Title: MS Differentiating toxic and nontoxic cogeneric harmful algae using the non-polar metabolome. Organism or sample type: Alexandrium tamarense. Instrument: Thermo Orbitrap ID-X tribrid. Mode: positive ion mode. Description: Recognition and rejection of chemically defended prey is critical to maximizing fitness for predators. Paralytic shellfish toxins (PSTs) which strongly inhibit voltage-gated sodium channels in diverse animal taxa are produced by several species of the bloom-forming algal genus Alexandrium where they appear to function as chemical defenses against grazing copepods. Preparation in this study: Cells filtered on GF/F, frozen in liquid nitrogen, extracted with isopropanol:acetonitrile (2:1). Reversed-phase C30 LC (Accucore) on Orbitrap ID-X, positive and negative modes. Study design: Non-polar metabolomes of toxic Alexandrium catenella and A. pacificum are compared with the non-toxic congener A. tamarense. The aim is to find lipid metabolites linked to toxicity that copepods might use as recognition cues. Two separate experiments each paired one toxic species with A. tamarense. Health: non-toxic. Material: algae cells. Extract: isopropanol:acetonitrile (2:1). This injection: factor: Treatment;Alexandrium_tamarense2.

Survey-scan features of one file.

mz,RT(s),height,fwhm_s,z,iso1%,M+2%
1038.885,462,2.0e6,4,1,76,34
1459.030,462,1.4e6,3,1,95,52
872.770,462,1.2e6,4,1,77,-
1673.371,462,7.9e5,4,-,-,-
1743.442,463,2.2e6,5,1,130,92
788.749,463,1.5e6,4,-,-,-
1695.435,463,1.3e6,3,-,-,-
1028.864,463,4.2e6,6,1,101,-
896.771,463,4.0e6,4,1,72,-
1717.428,463,3.3e6,4,1,113,-
1794.463,463,1.9e6,6,1,101,-
752.692,463,1.3e6,3,-,-,-
1775.418,463,9.9e5,7,-,-,-
1111.873,463,9.7e5,7,-,-,-
767.693,463,9.2e5,2,-,-,-
1723.387,463,8.2e5,4,-,-,-
824.734,463,6.3e5,3,-,-,-
902.760,464,3.9e6,4,1,65,-
974.817,464,3.0e6,5,1,58,-
940.796,464,1.9e6,4,1,65,-
573.488,464,1.6e6,4,-,-,-
959.781,464,8.1e5,6,-,-,-
766.708,464,8.0e5,3,-,-,-
1824.430,464,8.0e5,6,1,136,109
682.613,464,7.7e5,6,-,-,-
973.786,464,6.0e5,6,-,-,-
1845.490,464,3.6e6,4,1,136,89
947.779,465,3.3e6,5,1,57,-
804.708,465,2.4e6,6,1,46,-
1024.833,465,1.6e6,4,1,100,-
998.797,465,1.0e6,4,-,-,-
960.802,465,9.4e5,5,-,-,-
1591.382,465,9.3e5,4,1,92,91
798.718,465,8.8e5,4,-,-,-
1010.817,465,8.3e5,3,1,71,-
1017.858,465,8.1e5,5,-,-,-
623.503,465,7.9e5,5,-,-,-
796.739,465,7.1e5,3,-,-,-
1919.507,465,5.0e6,3,1,127,71
924.713,465,4.8e6,7,1,27,-
1822.485,465,4.7e6,4,1,32,-
1895.506,465,4.5e6,4,1,116,81
1078.880,465,4.1e6,5,1,85,31
1642.401,465,2.2e6,6,-,-,-
999.741,465,1.7e6,7,1,79,-
1692.416,465,1.5e6,2,-,-,-
956.770,465,1.1e6,7,1,89,-
1874.446,465,1.0e6,3,1,100,91
961.805,465,9.2e5,4,-,-,-
992.845,465,8.7e5,5,-,-,-
896.761,466,2.3e6,4,-,-,-
880.739,466,1.7e6,10,1,84,-
1945.522,466,1.7e6,4,1,147,-
1005.858,466,1.6e6,5,-,-,-
1030.871,466,1.6e6,5,-,-,-
1022.817,466,1.5e6,4,1,70,-
925.805,466,1.5e6,7,-,-,-
745.632,466,1.4e6,3,-,-,-
949.725,466,1.3e6,7,1,58,-
894.812,466,1.1e6,5,1,48,-
495.441,466,8.8e5,4,-,-,-
1009.796,466,8.0e5,3,-,-,-
836.770,467,2.6e6,6,1,65,15
824.770,467,2.4e6,6,1,76,-
173.449,467,1.9e6,5,-,-,-
850.786,467,1.8e6,4,1,46,-
986.817,467,1.8e6,3,1,43,-
1446.077,467,1.2e6,4,1,87,-
672.596,467,1.1e6,4,-,-,-
948.793,467,9.7e5,2,-,-,-
955.843,467,9.3e5,7,-,-,-
1050.848,467,7.4e5,3,-,-,-
1110.870,467,7.0e5,12,-,-,-
1134.869,468,4.2e6,8,1,93,36
1572.429,468,3.6e6,3,-,-,-
1694.431,468,1.8e6,5,-,-,-
1644.415,468,1.5e6,4,-,-,-
821.742,468,1.5e6,3,-,-,-
1617.397,468,1.2e6,3,1,95,44
930.755,468,1.1e6,4,-,-,-
848.770,468,1.1e6,4,1,53,-
849.839,468,6.8e5,4,-,-,-
547.472,468,6.4e5,2,-,-,-
1698.383,468,6.4e5,3,1,105,-
1140.828,468,6.1e5,3,-,-,-
899.790,468,6.0e5,3,-,-,-
926.817,469,4.0e6,5,1,63,19
797.663,469,3.5e6,4,1,62,19
820.739,469,2.1e6,4,1,51,-
1498.109,469,1.8e6,4,1,68,-
1567.381,469,8.4e5,3,-,-,-
1022.890,469,8.0e5,4,1,63,-
478.389,470,3.7e6,6,-,-,-
847.679,470,3.5e6,4,1,60,18
871.758,470,1.1e6,3,-,-,-
875.701,470,8.3e5,10,-,-,-
771.648,470,6.1e5,6,-,-,-
928.776,470,4.1e6,3,1,64,25
1160.885,470,2.5e6,9,1,85,38
1046.817,470,7.8e5,5,1,95,-
866.781,471,2.4e6,3,1,60,-
974.854,471,1.5e6,3,1,78,25
949.805,471,7.1e5,3,-,-,-
1141.840,471,6.8e5,5,-,-,-
909.731,471,6.3e5,3,-,-,-
1461.185,471,6.2e5,3,1,83,-
1148.864,472,4.2e6,3,1,72,29
990.849,472,3.4e6,3,1,77,28
856.739,472,2.7e6,9,-,-,-
892.797,472,2.3e6,5,1,69,-
1004.864,472,2.2e6,3,1,76,30
932.770,472,2.0e6,4,1,72,23
925.726,472,1.9e6,3,1,73,-
975.741,472,1.5e6,4,1,72,33
873.773,472,1.1e6,2,-,-,-
988.869,472,9.4e5,2,1,73,-
840.765,472,6.4e5,7,1,56,-
1029.868,472,6.4e5,3,-,-,-
1136.885,472,4.0e6,8,1,79,-
906.755,472,3.5e6,4,1,69,17
1040.864,472,3.0e6,3,1,83,31
1054.880,472,1.9e6,3,1,80,27
880.718,472,1.9e6,4,1,63,-
949.726,472,9.3e5,2,-,-,-
962.875,472,6.1e5,3,1,78,-
876.765,473,2.0e6,4,1,66,-
1848.510,473,8.4e5,4,-,-,-
849.694,473,3.7e6,6,1,57,22
1072.833,473,1.6e6,5,1,73,33
901.805,473,1.2e6,4,-,-,-
900.802,473,1.2e6,5,-,-,-
859.750,473,6.8e5,4,-,-,-
860.771,473,6.0e5,4,-,-,-
922.786,474,3.2e6,4,1,90,-
1700.400,474,1.6e6,4,1,106,88
1650.383,474,1.5e6,3,1,77,65
950.813,474,1.1e6,8,1,76,-
941.827,474,1.1e6,4,-,-,-
549.488,474,9.9e5,4,-,-,-
1624.369,474,8.3e5,4,1,150,85
1770.464,474,6.5e5,2,-,-,-
847.749,474,4.5e6,5,1,16,-
872.752,474,2.4e6,3,-,-,-
874.786,474,2.4e6,4,1,69,-
1751.418,474,2.0e6,3,1,59,-
173.448,474,1.6e6,7,-,-,-
1643.412,474,1.4e6,3,1,93,-
1776.430,474,8.8e5,7,1,110,-
545.457,474,8.7e5,4,-,-,-
573.488,474,8.2e5,6,-,-,-
801.698,474,7.4e5,4,-,-,-
1594.401,474,6.6e5,4,-,-,-
1771.475,475,4.6e6,5,1,111,-
926.781,475,2.2e6,4,1,93,26
1674.383,475,1.6e6,3,1,119,52
1694.432,475,1.6e6,4,-,-,-
1486.109,475,1.4e6,6,1,95,44
523.472,475,1.2e6,4,-,-,-
1750.416,475,8.9e5,6,-,-,-
1060.854,475,7.7e5,9,-,-,-
953.800,475,7.1e5,3,-,-,-
857.743,475,1.7e6,4,-,-,-
1724.399,475,1.2e6,3,1,95,79
1693.428,475,9.3e5,3,-,-,-
935.781,475,6.5e5,3,-,-,-
899.710,476,4.9e6,7,1,68,-
780.708,476,2.0e6,4,1,59,-
830.723,476,1.9e6,4,1,54,-
754.692,476,1.8e6,4,1,50,-
1475.200,476,1.8e6,4,1,94,51
910.786,476,7.9e5,4,-,-,-
1112.885,477,8.5e5,13,-,-,-
1501.215,477,8.2e5,4,1,138,-
981.859,477,6.6e5,5,-,-,-
1749.480,477,2.1e6,5,-,-,-
1803.450,477,8.7e5,2,-,-,-
1807.509,477,6.1e5,3,1,90,-
1773.486,478,4.2e6,9,1,100,53
764.749,478,3.1e6,4,1,68,14
1174.880,478,2.8e6,4,1,79,42
899.789,478,2.0e6,4,-,-,-
1797.491,478,1.7e6,3,1,130,82
1164.908,478,1.4e6,6,-,-,-
1652.445,478,1.3e6,3,-,-,-
1024.869,478,1.2e6,3,1,79,-
1834.529,478,7.4e5,2,-,-,-
1066.880,478,6.5e5,4,1,56,-
790.765,478,3.5e6,4,1,55,18
851.854,478,2.1e6,4,1,41,-
877.869,478,1.9e6,4,1,78,-
891.885,478,1.5e6,4,1,56,-
865.870,478,1.1e6,5,-,-,-
866.873,478,1.1e6,4,-,-,-
536.438,478,1.0e6,3,-,-,-
1014.885,478,8.7e5,3,1,98,-
686.612,478,6.4e5,3,-,-,-
1823.506,479,2.6e6,4,1,136,92
1000.869,479,1.4e6,4,1,81,37
766.650,479,1.3e6,4,1,55,-
1778.444,479,1.0e6,7,1,89,-
